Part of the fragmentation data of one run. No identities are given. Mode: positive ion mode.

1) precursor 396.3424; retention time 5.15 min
20-100% | 396.3417 172.1344
5-20% | 172.1150 254.2120 359.2152 149.0474 158.1160 211.0936 378.2480 126.9358

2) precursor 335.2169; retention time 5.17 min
20-100% | 335.2180
5-20% | 333.2024
0-5% | 105.0321 218.1157 317.1753 163.1177 315.2864 107.0497 160.0697 169.0734

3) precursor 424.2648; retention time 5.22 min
20-100% | 277.2103 406.2482 148.0599 102.0543 310.1934 259.2037 407.2600 179.1374 422.3090
5-20% | 296.1855

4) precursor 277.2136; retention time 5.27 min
20-100% | 277.2107
5-20% | 179.1391 259.2057 161.1382 243.2101 233.2186 109.1031 209.1960 261.2192 219.2082

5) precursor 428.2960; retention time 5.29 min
20-100% | 410.2785 130.0490 410.3610 426.2758 279.2154 426.3204 148.0487 410.2025 411.2999 411.2776

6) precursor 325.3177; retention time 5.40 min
20-100% | 325.3159 307.2521 309.2019 211.1354 308.2923 95.0841 189.1082 291.1865
5-20% | 199.1258 291.1741

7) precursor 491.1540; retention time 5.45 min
20-100% | 334.0944 149.0602 105.0315 489.3846 405.3490 475.0961 476.1046 389.0871 178.9977 371.0737

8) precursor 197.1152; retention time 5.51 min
20-100% | 197.1128 179.1040 95.0853 105.0345 179.1468
5-20% | 184.0060 160.9909 180.0890 111.0362 119.0813

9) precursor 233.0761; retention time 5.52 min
20-100% | 233.0755
5-20% | 137.1321 95.0838 179.1017 211.1057 214.1279 151.1199 217.1921 161.1375
0-5% | 217.1683

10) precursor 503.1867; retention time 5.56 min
20-100% | 149.0570 193.0821 293.0970
5-20% | 337.1245 150.0606 105.0328
0-5% | 99.0428

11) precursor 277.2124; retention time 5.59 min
20-100% | 277.2096
5-20% | 135.1193 133.1030 95.0878 259.1815 108.0864 189.1370 93.0684 163.1103 151.1241

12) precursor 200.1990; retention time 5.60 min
20-100% | 200.1973
5-20% | 181.1552 97.0649 163.1425 139.1153 107.0834 183.1616
0-5% | 181.1185 102.0853 88.0700

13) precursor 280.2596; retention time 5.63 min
20-100% | 280.2590 95.0846 263.2280 123.1140 109.0992 245.2207 137.1298 209.1529
5-20% | 179.1770 170.1539

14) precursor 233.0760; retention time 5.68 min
20-100% | 233.0747
0-5% | 146.0309 217.2073 229.0701 107.0846 149.1226 194.0280 157.0794 99.0427 151.1469

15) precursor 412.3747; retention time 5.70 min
20-100% | 412.3735
5-20% | 130.1229 410.2568 295.2245 131.1249 410.2897 130.0882
0-5% | 99.0806 394.2835 410.3518

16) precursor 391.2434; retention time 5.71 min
20-100% | 391.2430 303.2261
5-20% | 355.2812 173.1189 195.1175
0-5% | 316.2483 195.0651 389.2300 100.0750 347.2230

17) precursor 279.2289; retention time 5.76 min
20-100% | 279.2283 95.0833
5-20% | 109.0986 137.1306 195.1349 123.1141 261.2236 223.1630 243.2065
0-5% | 261.1960

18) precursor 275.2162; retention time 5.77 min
20-100% | 257.2125 183.1691
5-20% | 185.1324 259.0797 212.0954 157.1014 159.1117 218.1369 109.0995 165.1644

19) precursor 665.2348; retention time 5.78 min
20-100% | 337.1067 663.4318 351.1206
5-20% | 327.3288 353.2145 349.2308 663.4872 349.1961 351.2080 663.5239

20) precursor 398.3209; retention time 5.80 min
20-100% | 398.3211 396.2681
5-20% | 277.2184
0-5% | 339.2674 100.0731 119.0833 140.1372 238.2144 379.3715 113.0920

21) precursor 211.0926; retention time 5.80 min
20-100% | 149.0517 105.0339 150.0551
5-20% | 193.1240 149.0000 195.1120 136.9961 93.9728 113.0585 106.0637

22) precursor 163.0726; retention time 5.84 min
20-100% | 163.0720 105.0301

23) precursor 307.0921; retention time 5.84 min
20-100% | 307.0893
5-20% | 163.0746 192.1302 105.0316 288.1879 305.2917 167.9713 251.1691 305.2441 242.1544

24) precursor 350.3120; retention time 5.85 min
20-100% | 350.3083
5-20% | 95.0562 112.0875 333.3028 119.0864 149.1246 327.2588 332.2952 113.0857 105.0644

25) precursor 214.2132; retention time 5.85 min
20-100% | 214.2130
5-20% | 177.1316 172.0948 195.1341 102.0932 178.1253 173.0670
0-5% | 187.1858

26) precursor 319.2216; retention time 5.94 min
20-100% | 319.2173 302.2050 228.1926 317.2031 119.0784 157.0417 257.1854 273.2040 151.1023 238.1485

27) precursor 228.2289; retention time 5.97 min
20-100% | 228.2320
5-20% | 158.1578 135.1107 147.1232
0-5% | 173.1125 159.1192 211.1392 86.1012 210.1497 172.1707

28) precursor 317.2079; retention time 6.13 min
20-100% | 317.2046 149.0583 150.0633
5-20% | 95.0779 315.2386 136.0765 105.0643 151.0647 190.1530 211.1603

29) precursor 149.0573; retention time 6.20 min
20-100% | 149.0601
5-20% | 105.0324 106.0437 108.0905

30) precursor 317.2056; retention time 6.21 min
20-100% | 317.2044 149.0578 150.0609
5-20% | 105.0337 245.2238 263.2231 189.1581
0-5% | 151.1493 207.1674 149.0083

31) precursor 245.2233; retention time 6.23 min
20-100% | 245.2232 203.0316 173.1007 171.0817 106.0718 218.1287 95.0840 147.1178
5-20% | 124.0555 203.1599

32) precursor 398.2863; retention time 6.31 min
20-100% | 398.2821 148.0584 130.0488 251.2399
5-20% | 380.2757 102.0512 233.2173 215.0114 149.1348 149.0546

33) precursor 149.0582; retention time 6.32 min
20-100% | 149.0572 105.0261
5-20% | 121.0244 107.0815 130.0470

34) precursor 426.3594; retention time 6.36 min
20-100% | 426.3580
5-20% | 407.3286 113.0722 367.2809 112.0782 424.2990 116.1082 227.1762 164.0564 135.1037

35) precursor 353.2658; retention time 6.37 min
20-100% | 277.2150 338.3371 353.2614 123.1160 351.1991 336.3358 153.1314 263.0807 351.2314 335.2600

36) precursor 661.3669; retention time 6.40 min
20-100% | 365.1334 366.1351
5-20% | 363.2469
0-5% | 319.2214

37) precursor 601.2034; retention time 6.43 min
20-100% | 601.1993
5-20% | 365.1326 233.0787 598.4677
0-5% | 381.1042 599.3899 386.2877 381.0801 221.1436 233.1331

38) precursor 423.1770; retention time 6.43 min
20-100% | 423.1720
5-20% | 421.2913 279.2303 112.0756 420.2875 180.9860 191.1469 277.2045
0-5% | 151.1488 241.1519

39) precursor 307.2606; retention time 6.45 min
20-100% | 307.2587 95.0829 109.0996
5-20% | 123.1135 137.1266 237.1842 195.1392 223.1701 251.1896
0-5% | 181.1226

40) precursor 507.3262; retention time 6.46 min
20-100% | 507.3254
5-20% | 133.0841 505.3165 279.2267 211.0902 89.0620 177.1087 337.2401
0-5% | 505.4090 211.1344

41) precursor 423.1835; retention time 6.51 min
20-100% | 421.3427 239.1450 180.9891 421.2699 277.2168 133.0854 240.1336 293.1161 89.0600 148.0607

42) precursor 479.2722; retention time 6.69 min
20-100% | 219.0029 479.2727 349.1369 405.2025 423.2125
5-20% | 275.0648 200.9916 465.3741 293.0779 191.0061

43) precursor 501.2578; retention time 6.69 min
20-100% | 501.2527
5-20% | 445.1924 371.1213 399.1859
0-5% | 271.0638 427.1771 499.3503 401.2077 343.1082 402.2025

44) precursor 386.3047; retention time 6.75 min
20-100% | 386.3038 322.3077
5-20% | 105.0288 323.3115 148.0596 122.0597 130.0464 384.3543 384.2704 322.2133

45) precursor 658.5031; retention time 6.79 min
20-100% | 658.5018 355.2828
5-20% | 133.0832 641.4871 177.1052 295.2272 642.4912 365.1233 337.1045 293.2111

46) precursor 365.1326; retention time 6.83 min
20-100% | 365.1306
5-20% | 248.1936 266.2069 346.2719 249.1965
0-5% | 240.1886 192.1364 99.0803 267.2108 347.3150

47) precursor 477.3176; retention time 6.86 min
20-100% | 477.3162 335.2144 247.1296 336.2203
5-20% | 317.2047 167.0642 318.2115 183.0962 248.1348 123.0639

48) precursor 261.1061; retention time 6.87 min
20-100% | 261.1042
5-20% | 179.1606 135.0866 105.0540 127.1116
0-5% | 172.1247 245.2086 203.0188 249.1436 121.0870

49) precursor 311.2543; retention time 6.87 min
20-100% | 311.2527
5-20% | 293.2451 293.2154 165.1283 275.1977 277.2220 143.0684 135.1190 239.1504 203.1323

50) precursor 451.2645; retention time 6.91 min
20-100% | 451.2646
5-20% | 449.3257 435.3767 187.0952 111.1118 159.1137 107.0829 449.4002
0-5% | 433.3241 436.3065

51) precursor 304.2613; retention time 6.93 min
20-100% | 304.2595 105.0692
5-20% | 122.0948 145.0807 123.0989 107.0669
0-5% | 201.1454 289.2475 289.2732 85.1013

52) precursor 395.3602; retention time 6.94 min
20-100% | 395.3622
5-20% | 195.1284 377.3308 131.1187 95.0840 139.1431 377.2908 93.0721 114.0917 165.1250

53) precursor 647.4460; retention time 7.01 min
20-100% | 247.1289 251.1243 337.1016 547.3590 647.4541
5-20% | 195.0979 475.3427 319.2227 351.2062 248.1329

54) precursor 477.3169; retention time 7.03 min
20-100% | 477.3200 335.2142 247.1260
5-20% | 183.0967 336.2232 417.2933 317.2069 319.2262 475.3556 248.1282

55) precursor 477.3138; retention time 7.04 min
20-100% | 477.3130 335.2165 247.1272 183.0947
5-20% | 249.1450 248.1300 336.2216 417.3030 317.2016 475.3660

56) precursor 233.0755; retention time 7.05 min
20-100% | 233.0747
5-20% | 231.1371 105.0278
0-5% | 179.1121 135.1129

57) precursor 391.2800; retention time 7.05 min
20-100% | 391.2781
5-20% | 195.1243 377.2663 375.2893 241.0788 97.0538 211.1241 247.1624 233.1809
0-5% | 89.0595

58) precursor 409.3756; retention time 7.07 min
20-100% | 409.3782
5-20% | 145.1312 128.1064 394.2633 350.3423
0-5% | 277.2089 391.3233 367.3564 146.1351 391.3469

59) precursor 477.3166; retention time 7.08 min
20-100% | 221.1121 335.2136 143.1066
5-20% | 337.2308 417.3024 317.1894 283.1800 319.1929 167.0646 247.1332

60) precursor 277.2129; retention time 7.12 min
20-100% | 277.2112
5-20% | 95.0805 175.1486 109.1041 95.0482 93.0692 193.1135 179.1480 133.0941
0-5% | 181.1272

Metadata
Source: Homo sapiens
Acquired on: maXis
Extract: 80% methanol
Method: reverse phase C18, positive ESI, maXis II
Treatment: decomposition of donor body outdoors
Clinical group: deceased
Material: skin swab
Project: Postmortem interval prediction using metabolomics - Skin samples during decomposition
